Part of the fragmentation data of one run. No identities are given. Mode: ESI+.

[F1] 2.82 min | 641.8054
112.0499:220 143.1105:226 315.1610:160 423.6887:170 471.7173:291 472.2227:277 556.7544:999 557.2535:712 557.7588:370 641.8025:235

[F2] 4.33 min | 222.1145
126.0332:55 152.0493:190 153.0403:52 153.0642:65 170.0570:131 171.0523:67 179.0582:999 181.0755:65 197.0702:69 207.0527:154

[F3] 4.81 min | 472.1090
121.0619:77 137.0797:77 179.0982:77 208.0168:81 247.0464:999 248.0482:308 250.1767:90 277.9755:75 316.9950:85 378.2428:76

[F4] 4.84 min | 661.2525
263.1230:105 269.0275:107 294.0567:112 311.0631:115 365.0798:112 437.1926:999 438.1998:280 439.1959:134 449.1414:107 453.2752:112

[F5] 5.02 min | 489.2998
116.0663:152 124.9463:134 195.1042:157 216.0604:150 269.1382:136 321.2489:145 413.2639:204 414.2741:159 470.2886:328 489.3003:999

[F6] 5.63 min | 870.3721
248.9294:204 264.1594:130 369.2051:139 373.0000:166 375.2184:139 437.1953:999 438.1975:435 453.1744:375 454.1728:162 479.0803:160

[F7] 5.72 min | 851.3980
120.0907:72 131.0635:77 320.1887:75 437.1937:999 438.1979:153 439.1973:129 445.2410:70 565.7005:73 591.0888:83 808.0059:142

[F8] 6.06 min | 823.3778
120.0928:133 184.0753:212 203.1859:94 247.1323:106 333.1687:100 409.1784:250 411.2449:92 421.0825:97 437.1930:999 438.1970:301

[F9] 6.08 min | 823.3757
140.0656:99 184.0758:94 186.0785:107 232.7876:128 278.9176:100 342.8787:123 437.1952:999 438.1966:301 587.0309:95 778.5361:94

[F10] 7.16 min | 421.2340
146.9807:530 184.0700:264 203.0415:342 221.0546:481 234.1059:164 293.2157:157 320.2243:157 321.1452:678 419.1947:284 421.2307:999

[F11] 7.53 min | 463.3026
124.0859:81 171.0661:83 184.0726:140 207.1006:93 294.3172:93 298.1513:93 302.2775:87 338.2129:123 436.2022:84 463.3016:999

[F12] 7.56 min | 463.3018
125.0932:56 140.0683:65 177.0928:67 184.0723:61 186.0860:54 294.3141:155 294.3638:62 312.3289:74 331.1255:55 463.3044:999

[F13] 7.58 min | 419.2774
98.8926:109 125.0066:116 127.0396:114 142.0577:139 147.1136:153 153.1243:121 192.1257:136 223.0590:129 309.1244:110 419.2756:999

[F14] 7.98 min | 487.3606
107.0505:89 110.0598:89 124.0836:85 130.0890:75 132.0964:86 140.0703:73 189.1558:95 337.3287:74 401.2288:74 487.3599:999

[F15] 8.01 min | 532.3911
86.0967:161 132.1033:121 174.0507:137 174.0770:141 174.7937:129 237.1266:123 264.2660:137 317.3246:123 386.3467:127 532.3880:999

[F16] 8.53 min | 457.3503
81.0648:45 98.0915:45 116.1057:119 174.1468:148 254.2841:78 260.1233:45 325.3111:150 326.3119:91 454.5004:47 457.3506:999

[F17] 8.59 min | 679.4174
184.0727:978 321.2384:265 350.2650:172 525.1742:251 581.2423:947 582.2465:262 637.3067:528 637.3615:139 638.3008:218 679.4203:999

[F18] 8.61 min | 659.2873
264.2688:292 267.1244:748 323.1852:999 324.1871:253 415.1750:498 433.1858:263 502.4956:360 527.2997:204 528.3049:214 659.2880:719

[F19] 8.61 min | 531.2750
47.0758:145 79.0497:140 119.0832:999 133.0633:264 134.0678:132 135.0764:203 181.0832:132 184.0697:230 195.0074:144 465.3359:130

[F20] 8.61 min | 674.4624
184.0697:499 267.1247:681 323.1867:999 324.1897:272 415.1743:409 433.1896:376 471.2362:315 489.2507:276 581.2419:640 637.3035:502

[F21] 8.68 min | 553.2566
95.0830:117 118.1013:99 119.0851:199 123.0781:112 186.0791:101 281.1797:106 286.3112:109 304.8263:119 472.2734:119 553.2542:999

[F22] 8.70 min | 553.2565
88.0685:55 119.0851:135 120.0848:77 134.0731:62 185.0771:57 215.0450:60 279.1899:91 550.6180:144 551.6232:58 553.2543:999

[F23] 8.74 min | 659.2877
119.0826:59 209.1167:49 280.2644:58 471.2118:51 526.1852:55 582.2544:55 583.2540:108 638.3081:58 639.3162:85 659.2886:999

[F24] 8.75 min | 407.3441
101.0691:85 147.1184:70 182.0836:154 184.0697:274 188.0749:97 214.1570:69 223.1125:81 264.2664:183 293.1919:82 407.3421:999

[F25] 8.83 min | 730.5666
89.0573:170 133.0872:88 177.1134:114 184.0729:999 337.2754:77 338.2807:52 418.2948:57 419.2934:91 421.2428:59 713.5401:61

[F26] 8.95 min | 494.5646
155.0066:131 158.0657:120 171.1387:120 211.1882:118 266.1919:121 270.3103:167 276.1590:112 492.2653:116 492.3182:113 494.5660:999

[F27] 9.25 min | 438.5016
95.0791:209 132.1032:182 141.1145:224 151.1137:191 181.1312:248 186.1116:191 186.2201:323 383.2699:188 418.3701:212 438.5067:999

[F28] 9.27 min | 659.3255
144.9038:140 260.1717:158 283.9902:136 301.1441:164 310.2297:127 327.2307:152 347.2878:190 455.1738:156 656.6335:158 659.3266:999

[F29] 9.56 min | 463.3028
97.0293:301 141.0555:347 163.1063:306 214.2471:320 242.2778:320 254.2831:320 281.1831:320 340.0285:369 461.3595:437 463.3033:999

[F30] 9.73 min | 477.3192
124.0867:176 153.0532:244 166.0953:191 175.1461:263 228.2318:263 256.2674:285 365.1935:285 366.2021:183 431.3156:212 477.3190:999

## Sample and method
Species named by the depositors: Pseudomonas aeruginosa group
MS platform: maXis
Material: sputum culture in artificial CF medium
Health: cystic fibrosis
Setting: pH 6.5
Project: WinCF pH Experiments
Keywords: cystic fibrosis
MassIVE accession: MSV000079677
